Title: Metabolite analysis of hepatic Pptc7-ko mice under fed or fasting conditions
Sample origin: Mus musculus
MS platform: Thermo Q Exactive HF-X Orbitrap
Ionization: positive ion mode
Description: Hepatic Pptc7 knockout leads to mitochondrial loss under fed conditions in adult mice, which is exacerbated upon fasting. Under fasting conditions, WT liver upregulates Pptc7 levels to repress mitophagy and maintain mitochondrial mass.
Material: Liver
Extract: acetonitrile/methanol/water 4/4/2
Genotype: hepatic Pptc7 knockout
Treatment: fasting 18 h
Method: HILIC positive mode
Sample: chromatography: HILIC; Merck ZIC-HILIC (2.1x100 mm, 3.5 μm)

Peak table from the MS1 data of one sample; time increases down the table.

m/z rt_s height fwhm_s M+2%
105.0425 39 8.4e6 16 -
104.9925 40 6.4e6 14 -
123.1435 40 3.8e6 3 -
773.4921 40 5.9e6 10 13
537.2586 41 1.7e7 9 7
460.2683 41 3.7e6 7 -
146.1172 46 5.8e6 4 -
685.4341 49 4.4e6 18 11
245.1854 49 9.7e6 4 -
83.0608 50 3.8e6 12 -
217.1041 51 1.9e7 5 -
195.1223 51 1.1e7 5 -
196.0964 51 4.0e6 5 -
316.2111 52 7.5e6 3 -
173.0780 52 3.8e6 6 -
261.1302 53 2.1e7 3 1
239.1483 53 1.9e7 3 -
256.1748 53 6.2e6 3 -
123.0553 53 8.7e8 7 -
124.0523 53 6.4e6 16 -
164.0815 54 1.0e7 16 -
785.4999 54 9.8e6 5 27
300.2009 55 1.5e7 3 3
283.1745 55 1.2e7 3 -
305.1563 55 1.1e7 3 -
365.1562 55 4.3e6 5 -
91.0546 58 2.8e7 5 -
344.2271 58 1.0e7 5 3
132.0806 58 5.2e6 5 -
79.0217 58 4.9e6 6 -
106.0653 58 4.0e6 5 -
181.1008 58 3.9e6 5 -
198.1275 58 3.0e8 5 1
321.1301 58 3.7e7 4 2
573.3788 58 1.2e7 7 7
619.2714 58 6.1e6 3 8
612.3308 58 5.2e6 7 9
337.1039 58 4.4e6 4 5
860.5723 59 1.2e7 7 23
388.2531 61 6.3e6 7 4
298.0962 65 3.5e7 4 1
153.0655 65 1.5e7 7 -
432.2794 66 4.5e6 8 4
156.1380 67 4.3e6 6 -
104.9925 70 4.1e6 43 -
124.0869 70 4.1e6 16 -
250.0930 71 1.9e7 10 1
203.0886 71 1.5e7 9 -
296.0983 72 4.6e6 10 -
604.3528 73 4.5e6 11 9
648.3788 82 4.2e6 11 -
316.3203 85 9.6e6 12 2
111.0554 88 4.3e6 38 -
288.2890 90 2.3e7 22 2
692.4050 90 3.9e6 11 10
288.2527 96 4.0e6 57 -
83.0608 113 4.7e6 374 -
124.0869 115 5.8e6 30 -
192.1592 116 2.2e8 12 -
134.0810 116 1.8e7 9 -
174.1485 116 8.2e6 11 -
147.0761 120 4.1e6 9 -
136.0616 123 5.6e7 20 -
798.5062 124 5.3e6 21 15
243.1824 127 1.1e7 5 -
330.3358 135 3.7e6 9 -
102.0664 139 1.0e7 14 -
302.3046 143 1.0e7 11 -
268.1035 149 1.8e8 24 1
930.5483 149 6.4e6 17 18
274.2734 154 6.7e7 12 2
318.2997 161 6.3e6 13 2
246.2423 170 1.5e7 18 1
330.3359 172 4.5e6 10 3
316.3204 176 3.8e6 11 -
302.3047 179 1.9e7 10 2
288.2890 183 1.3e7 12 -
514.2826 183 4.9e6 38 -
536.2644 183 4.6e6 32 -
212.1178 188 1.0e7 16 2
274.2735 190 1.4e8 12 1
137.0456 193 1.1e8 24 -
192.1591 193 3.7e7 22 -
159.0274 193 1.6e7 22 -
124.0869 193 5.5e6 4 -
318.2996 201 9.9e6 13 -
246.2423 205 5.1e7 12 1
114.0664 213 6.3e7 26 -
776.5110 213 6.7e6 16 13
218.2110 227 2.6e7 13 1
130.1589 227 4.7e6 39 -
212.1179 236 2.2e8 14 1
874.5627 237 7.7e6 13 19
230.2474 251 4.0e6 103 -
130.1590 279 1.1e8 13 -
254.1052 297 4.1e6 22 -
329.2791 307 5.3e6 13 2
685.4344 317 3.8e6 175 -
230.2475 319 1.5e7 13 1
218.2111 349 1.1e7 16 1
